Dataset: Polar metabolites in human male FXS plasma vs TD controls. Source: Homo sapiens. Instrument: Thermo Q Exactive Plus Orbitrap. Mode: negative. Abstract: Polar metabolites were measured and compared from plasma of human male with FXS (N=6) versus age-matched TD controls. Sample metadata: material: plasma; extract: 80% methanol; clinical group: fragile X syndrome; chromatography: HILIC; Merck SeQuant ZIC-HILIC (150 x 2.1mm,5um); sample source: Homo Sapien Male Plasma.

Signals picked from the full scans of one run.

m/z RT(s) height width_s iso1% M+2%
170.046 705 9.1e4 20 - -
123.030 705 8.4e4 9 - -
155.045 705 8.2e4 30 - -
176.082 705 8.1e4 16 - -
95.012 705 7.8e4 20 - -
117.045 705 7.8e4 29 - -
122.071 705 7.7e4 19 - -
158.054 705 7.4e4 6 - -
100.003 705 7.3e4 20 - -
219.088 705 7.2e4 7 - -
187.073 705 7.1e4 6 - -
103.002 706 7.6e4 59 - -
131.034 708 7.0e5 6 - -
172.949 709 1.2e5 10 - -
316.847 709 1.1e5 16 - -
312.850 709 8.2e4 16 - -
240.871 711 4.9e5 16 - -
239.871 711 1.9e5 15 - -
242.873 711 1.8e5 16 - -
238.870 711 3.3e5 16 - -
234.872 711 3.0e5 14 - -
237.871 711 3.0e5 16 - -
236.870 711 1.8e5 16 - -
94.976 712 1.6e5 10 - -
318.848 712 1.2e5 16 - -
315.849 712 8.8e4 15 - -
124.006 712 7.2e4 71 - -
178.061 713 1.4e5 36 - -
211.073 713 1.0e5 17 - -
172.051 713 9.8e4 14 - -
118.003 713 8.1e4 17 - -
190.061 713 7.9e4 14 - -
153.030 713 7.8e4 28 - -
108.019 715 5.5e5 7 - -
76.003 715 1.2e5 6 - -
199.073 715 1.1e5 19 - -
115.014 715 1.0e5 6 - -
142.040 715 9.8e4 23 - -
137.046 715 9.6e4 20 - -
97.003 715 9.6e4 6 - -
165.040 715 8.9e4 39 - -
98.035 715 7.7e4 22 - -
123.030 715 7.7e4 6 - -
126.019 715 6.7e4 43 - -
126.030 715 6.6e4 9 - -
84.019 715 6.6e4 6 - -
311.902 716 2.2e5 133 - -
172.969 716 1.2e5 23 - -
159.113 716 1.1e5 19 - -
172.949 716 1.1e5 4 - -
94.950 716 7.6e4 152 - -
288.909 719 1.4e5 58 - -
370.869 721 3.8e5 104 - -
162.959 721 7.4e4 249 - -
209.934 721 6.6e4 46 - -
172.949 722 1.0e5 17 - -
372.866 722 7.6e4 56 - -
89.013 724 1.3e5 30 - -
172.951 724 1.1e5 9 - -
158.993 724 1.0e5 12 - -
188.093 724 7.8e4 26 - -
182.046 724 6.9e4 12 - -
293.891 725 3.5e5 132 9 -
286.912 725 3.2e5 58 - -
104.024 726 7.9e4 9 - -
176.082 726 7.3e4 10 - -
217.073 726 7.3e4 20 - -
94.040 726 6.7e4 12 - -
76.003 728 7.5e4 14 - -
371.869 730 9.8e4 56 - -
131.034 731 6.0e5 7 - -
74.992 731 2.0e5 30 - -
94.976 731 1.7e5 12 - -
312.899 732 1.4e5 133 - -
96.959 732 6.8e4 35 - -
294.888 734 2.2e5 133 - -
133.051 735 4.6e5 12 - -
137.046 735 8.5e4 16 - -
158.071 735 7.7e4 9 - -
204.088 737 9.3e4 9 - -
134.959 737 7.8e4 87 - -
155.035 737 6.8e4 13 - -
147.030 738 6.7e4 10 - -
234.921 740 4.4e5 123 - -
94.992 740 3.3e5 42 - -
231.992 740 1.6e5 13 - -
172.964 740 1.1e5 6 - -
133.051 745 4.4e5 10 - -
174.961 745 2.7e5 133 - -
156.951 745 9.9e4 122 - -
76.003 745 7.3e4 7 - -
118.050 745 6.7e4 54 - -
131.034 747 5.6e5 25 - -
74.992 747 2.0e5 78 - -
193.090 747 8.5e4 62 - -
185.090 748 9.3e4 22 - -
397.041 750 9.9e4 16 - -
379.031 750 7.9e4 19 - -
313.186 750 2.5e5 19 13 -
172.949 751 1.2e5 19 - -
94.970 751 7.1e4 12 - -
321.060 751 6.7e4 19 - -
146.045 753 7.5e4 69 - -
126.055 754 1.8e5 46 - -
320.063 754 1.1e5 17 15 -
151.117 754 1.1e5 19 - -
136.935 754 6.6e4 48 - -
233.924 757 6.0e5 126 - -
95.012 760 6.9e4 19 - -
172.950 761 1.3e5 19 - -
94.976 763 1.7e5 9 - -
131.035 764 7.3e5 12 5 -
172.965 764 1.0e5 9 - -
182.046 764 7.0e4 43 - -
169.051 766 8.2e4 32 - -
178.072 766 7.3e4 87 - -
217.073 767 8.3e4 30 - -
115.029 767 7.2e4 12 - -
133.051 768 5.1e5 26 - -
165.077 768 9.5e4 22 - -
177.041 768 9.2e4 26 - -
151.061 768 8.9e4 32 - -
176.082 768 8.0e4 17 - -
117.045 768 7.0e4 32 - -
180.077 768 7.0e4 16 - -
218.068 768 7.0e4 56 - -
94.003 770 2.0e5 13 - -
172.964 770 9.7e4 9 - -
104.024 770 9.6e4 20 - -
137.046 770 9.2e4 35 - -
98.035 770 9.1e4 13 - -
272.883 770 9.0e4 42 - -
79.029 770 8.6e4 27 - -
118.003 770 8.4e4 19 - -
155.045 770 8.1e4 39 - -
115.050 770 6.9e4 32 - -
195.905 771 1.3e5 42 - -
172.949 773 1.1e5 10 - -
194.905 774 6.3e5 49 - -
135.066 774 1.1e5 56 - -
175.953 774 8.1e4 122 - -
149.054 774 6.9e4 23 - -
94.992 776 4.0e5 6 - -
237.091 776 1.6e5 16 - -
343.995 779 1.7e5 4 - -
164.071 779 6.8e4 77 - -
131.081 781 6.8e5 22 - -
131.034 781 5.9e5 22 - -
94.976 781 1.6e5 9 - -
195.085 781 1.1e5 22 - -
179.124 784 1.5e5 20 - -
234.928 784 6.8e4 64 - -
156.077 784 6.7e4 19 - -
133.051 786 3.7e5 4 - -
98.035 786 8.4e4 12 - -
172.950 787 1.0e5 13 - -
94.992 789 4.2e5 6 - -
94.976 789 1.6e5 9 - -
172.951 789 7.9e4 9 - -
95.012 792 6.6e4 25 - -
131.034 796 6.1e5 13 - -
89.036 796 7.7e4 106 - -
94.976 797 1.4e5 20 - -
343.995 806 6.9e4 4 - -
114.932 810 1.3e5 10 - -
182.046 810 6.6e4 23 - -
131.035 812 7.1e5 13 7 -
115.029 812 8.4e4 32 - -
155.035 812 8.3e4 23 - -
177.041 813 9.8e4 33 - -
94.992 818 5.6e5 12 - -
94.976 818 1.7e5 10 - -
172.949 818 7.2e4 9 - -
204.088 819 1.4e5 33 - -
218.068 819 9.5e4 23 - -
94.040 819 9.0e4 38 - -
215.093 819 8.5e4 29 - -
220.084 819 8.4e4 3 - -
165.066 819 7.1e4 126 - -
234.933 822 7.0e4 64 - -
134.959 823 7.0e4 222 - -
133.051 825 6.5e5 25 - -
151.061 825 1.2e5 32 - -
172.051 825 1.0e5 48 - -
170.046 825 9.2e4 33 - -
188.093 825 7.8e4 29 - -
153.066 825 7.5e4 46 - -
109.003 825 7.3e4 19 - -
180.077 825 7.1e4 29 - -
76.003 826 1.5e5 20 - -
141.066 826 7.7e4 51 - -
100.003 826 7.7e4 36 - -
131.035 832 8.2e5 9 - -
133.051 832 5.2e5 7 - -
94.003 832 2.4e5 14 - -
137.046 832 1.1e5 35 - -
79.029 832 8.3e4 23 - -
165.041 832 8.1e4 32 - -
84.019 832 8.0e4 14 - -
136.014 832 7.0e4 28 - -
